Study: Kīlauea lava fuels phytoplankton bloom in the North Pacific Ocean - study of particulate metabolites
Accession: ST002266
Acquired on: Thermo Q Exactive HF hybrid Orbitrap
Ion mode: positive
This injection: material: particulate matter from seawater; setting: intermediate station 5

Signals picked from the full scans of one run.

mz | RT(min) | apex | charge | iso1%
144.9706 | 14.41 | 5.7e4 | - | -
102.0274 | 14.41 | 3.4e4 | - | -
181.0144 | 14.42 | 1.0e5 | - | -
559.5175 | 14.42 | 9.6e4 | 1 | 46
582.5934 | 14.42 | 5.4e4 | 1 | 37
91.0296 | 14.43 | 1.4e5 | - | -
102.0413 | 14.45 | 3.5e4 | - | -
547.3996 | 14.46 | 4.0e4 | - | -
222.6087 | 14.48 | 3.9e4 | - | -
105.0450 | 14.49 | 1.1e5 | - | -
111.0205 | 14.50 | 3.9e5 | - | -
565.5670 | 14.51 | 5.5e4 | 1 | 37
105.0451 | 14.52 | 1.1e5 | - | -
293.8274 | 14.54 | 5.5e4 | - | -
91.0295 | 14.55 | 1.2e5 | - | -
111.0205 | 14.57 | 3.6e5 | - | -
106.0529 | 14.57 | 5.0e4 | - | -
105.0451 | 14.60 | 1.1e5 | - | -
91.0296 | 14.62 | 1.4e5 | - | -
144.9704 | 14.62 | 4.7e4 | - | -
111.0205 | 14.63 | 3.9e5 | - | -
520.4364 | 14.64 | 6.7e4 | 1 | 35
91.0295 | 14.66 | 1.2e5 | - | -
111.0205 | 14.67 | 3.8e5 | - | -
512.5041 | 14.67 | 7.0e4 | 1 | 36
105.0450 | 14.68 | 1.1e5 | - | -
308.7625 | 14.68 | 4.5e4 | - | -
91.0295 | 14.69 | 1.3e5 | - | -
111.0205 | 14.69 | 3.5e5 | - | -
107.0607 | 14.70 | 3.4e4 | - | -
95.0608 | 14.71 | 7.5e4 | - | -
222.6073 | 14.71 | 3.8e4 | - | -
289.8332 | 14.72 | 8.7e4 | - | -
124.0413 | 14.72 | 6.7e4 | - | -
111.5220 | 14.72 | 3.7e4 | - | -
91.0295 | 14.74 | 1.3e5 | - | -
111.0205 | 14.75 | 3.6e5 | - | -
104.0373 | 14.75 | 5.5e4 | - | -
610.1842 | 14.75 | 8.1e4 | 1 | 58
144.9954 | 14.78 | 4.4e4 | - | -
105.0451 | 14.79 | 1.1e5 | - | -
587.5486 | 14.79 | 9.0e4 | 1 | 39
610.6248 | 14.79 | 4.9e4 | - | -
111.5220 | 14.80 | 3.5e4 | - | -
95.0496 | 14.82 | 4.8e4 | - | -
91.0296 | 14.84 | 1.3e5 | - | -
144.9678 | 14.84 | 4.6e4 | - | -
124.0435 | 14.84 | 4.3e4 | - | -
111.0205 | 14.84 | 3.9e5 | - | -
144.9704 | 14.86 | 4.7e4 | - | -
407.7476 | 14.88 | 4.3e4 | - | -
680.4803 | 14.90 | 2.9e5 | 1 | 48
708.5117 | 14.90 | 1.7e5 | 1 | 52
685.4356 | 14.90 | 4.2e4 | 1 | 44
222.6069 | 14.99 | 3.3e4 | - | -
91.0296 | 15.00 | 1.2e5 | - | -
105.0451 | 15.00 | 1.1e5 | - | -
144.9966 | 15.05 | 3.7e4 | - | -
105.0451 | 15.11 | 1.1e5 | - | -
91.0296 | 15.12 | 1.4e5 | - | -
593.5982 | 15.13 | 2.3e5 | 1 | 46
94.5459 | 15.15 | 2.3e5 | - | -
124.0426 | 15.15 | 5.8e4 | - | -
94.5472 | 15.17 | 1.5e5 | - | -
95.0443 | 15.17 | 2.8e5 | - | -
105.0451 | 15.19 | 1.0e5 | - | -
184.0302 | 15.20 | 1.3e5 | - | -
111.0205 | 15.25 | 2.8e5 | - | -
540.5352 | 15.25 | 6.3e4 | - | -
132.0557 | 15.25 | 3.6e4 | - | -
105.0451 | 15.26 | 1.2e5 | - | -
91.0296 | 15.28 | 1.3e5 | - | -
111.0205 | 15.32 | 2.9e5 | - | -
750.4070 | 15.34 | 4.5e4 | - | -
91.0296 | 15.36 | 1.2e5 | - | -
105.0451 | 15.43 | 1.1e5 | - | -
123.5506 | 15.47 | 4.0e4 | - | -
314.7793 | 15.47 | 3.8e4 | - | -
144.9678 | 15.48 | 3.7e4 | - | -
133.0635 | 15.49 | 3.4e4 | - | -
91.0296 | 15.50 | 1.2e5 | - | -
111.0206 | 15.52 | 2.8e5 | - | -
164.9205 | 15.53 | 7.2e4 | - | -
105.0451 | 15.55 | 9.9e4 | - | -
105.0451 | 15.63 | 1.1e5 | - | -
91.0296 | 15.69 | 1.2e5 | - | -
144.9949 | 15.73 | 4.3e4 | - | -
292.7848 | 15.74 | 3.5e4 | - | -
105.0451 | 15.75 | 1.0e5 | - | -
568.5666 | 15.75 | 3.7e4 | - | -
111.0205 | 15.75 | 2.5e5 | - | -
144.9694 | 15.82 | 3.9e4 | - | -
115.0602 | 15.82 | 3.3e4 | - | -
105.0451 | 15.84 | 1.0e5 | - | -
111.0206 | 15.87 | 2.2e5 | - | -
182.0329 | 15.88 | 2.9e5 | - | -
115.5574 | 15.90 | 5.6e4 | - | -
114.5586 | 15.91 | 3.0e5 | - | -
115.0590 | 15.91 | 4.3e4 | - | -
105.0451 | 15.92 | 1.0e5 | - | -
